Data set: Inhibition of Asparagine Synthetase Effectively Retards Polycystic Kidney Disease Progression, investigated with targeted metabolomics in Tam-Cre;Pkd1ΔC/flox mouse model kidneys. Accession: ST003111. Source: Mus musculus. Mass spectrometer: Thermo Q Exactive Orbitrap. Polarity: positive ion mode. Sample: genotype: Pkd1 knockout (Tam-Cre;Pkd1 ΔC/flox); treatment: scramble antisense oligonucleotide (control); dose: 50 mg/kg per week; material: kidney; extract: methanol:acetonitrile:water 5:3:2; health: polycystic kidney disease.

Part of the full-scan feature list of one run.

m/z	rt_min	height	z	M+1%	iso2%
114.091	0.71	1.1e5	-	-	-
201.927	0.71	2.7e5	-	-	-
238.045	0.71	1.5e5	-	-	-
405.107	0.71	9.7e4	-	-	-
100.989	0.71	9.7e4	-	-	-
128.026	0.71	7.2e4	-	-	-
489.080	0.71	7.0e4	-	-	-
141.091	0.71	7.0e4	-	-	-
425.045	0.71	6.2e4	-	-	-
235.165	0.71	8.8e5	1	10	-
173.021	0.71	8.7e5	-	-	-
239.149	0.71	6.7e5	-	-	-
195.003	0.71	1.7e5	-	-	-
305.157	0.71	1.7e5	-	-	-
386.026	0.71	1.1e5	-	-	-
495.067	0.71	8.9e4	-	-	-
326.046	0.71	8.4e4	-	-	-
387.010	0.71	8.1e4	-	-	-
185.960	0.71	7.6e4	-	-	-
246.170	0.72	5.7e5	1	15	-
175.126	0.72	2.0e5	-	-	-
140.011	0.72	1.7e5	-	-	-
220.968	0.72	1.6e5	-	-	-
155.010	0.72	1.1e5	-	-	-
100.040	0.72	8.8e4	-	-	-
255.065	0.72	6.7e4	-	-	-
352.055	0.72	6.0e4	-	-	-
113.000	0.72	6.5e5	-	-	-
372.545	0.72	4.4e5	1	9	-
560.079	0.72	1.1e5	-	-	-
172.956	0.73	5.0e5	1	6	-
744.083	0.73	1.1e5	-	-	-
121.072	0.73	7.3e4	-	-	-
386.047	0.73	6.5e4	-	-	-
574.095	0.73	9.4e4	-	-	-
347.050	0.73	6.4e4	-	-	-
173.021	0.74	7.3e5	-	-	-
333.570	0.74	4.5e5	2	22	-
666.133	0.74	1.9e5	1	24	-
275.053	0.74	1.0e5	-	-	-
347.025	0.74	7.9e4	-	-	-
100.076	0.74	6.2e5	-	-	-
130.159	0.74	1.0e5	-	-	-
84.045	0.75	6.6e5	-	-	-
283.175	0.75	3.2e5	1	15	-
229.907	0.75	1.1e5	-	-	-
325.056	0.75	8.1e4	-	-	-
206.045	0.75	6.7e4	-	-	-
137.046	0.76	8.1e5	-	-	-
173.021	0.76	6.7e5	-	-	-
189.087	0.76	2.4e5	-	-	-
123.055	0.77	1.3e6	-	-	-
142.948	0.77	9.2e4	-	-	-
84.045	0.77	6.1e5	-	-	-
246.091	0.77	2.4e5	1	9	-
215.016	0.77	1.8e5	-	-	-
284.134	0.77	1.6e5	-	-	-
205.064	0.77	1.6e5	-	-	-
159.028	0.77	8.9e4	-	-	-
448.290	0.78	4.2e5	1	25	-
172.956	0.78	7.3e5	1	4	32
167.013	0.78	8.1e4	-	-	-
131.930	0.79	1.2e5	-	-	-
149.940	0.79	1.0e5	-	-	-
113.071	0.79	9.3e4	-	-	-
175.955	0.79	8.7e4	-	-	-
441.188	0.79	8.3e4	1	22	-
99.014	0.79	1.2e5	-	-	-
89.507	0.80	1.4e6	-	-	-
450.019	0.80	9.6e4	-	-	-
428.037	0.80	7.2e5	1	12	-
182.029	0.80	1.8e5	-	-	-
90.008	0.80	9.9e4	-	-	-
134.039	0.80	8.2e4	-	-	-
261.491	0.81	1.9e5	2	22	-
127.979	0.81	1.2e5	-	-	-
105.520	0.81	1.2e5	-	-	-
110.522	0.81	1.0e5	-	-	-
145.990	0.81	6.7e4	-	-	-
99.014	0.81	2.1e5	-	-	-
90.526	0.82	9.5e5	-	-	-
88.076	0.82	1.9e5	-	-	-
106.086	0.82	7.0e4	-	-	-
76.076	0.82	6.3e4	-	-	-
168.982	0.82	9.7e4	-	-	-
106.520	0.82	6.6e4	-	-	-
175.942	0.83	9.1e4	-	-	-
91.006	0.83	1.7e5	-	-	-
319.955	0.83	8.1e4	-	-	-
99.014	0.84	1.9e5	-	-	-
144.982	0.84	1.1e5	-	-	-
186.009	0.85	6.1e4	-	-	-
77.023	0.85	6.0e4	-	-	-
185.983	0.86	1.6e5	-	-	-
211.069	0.86	9.3e4	-	-	-
189.087	0.86	8.9e4	-	-	-
630.071	0.86	6.3e4	-	-	-
608.089	0.86	3.7e5	-	-	-
169.036	0.86	7.0e4	-	-	-
574.095	0.86	6.6e4	-	-	-
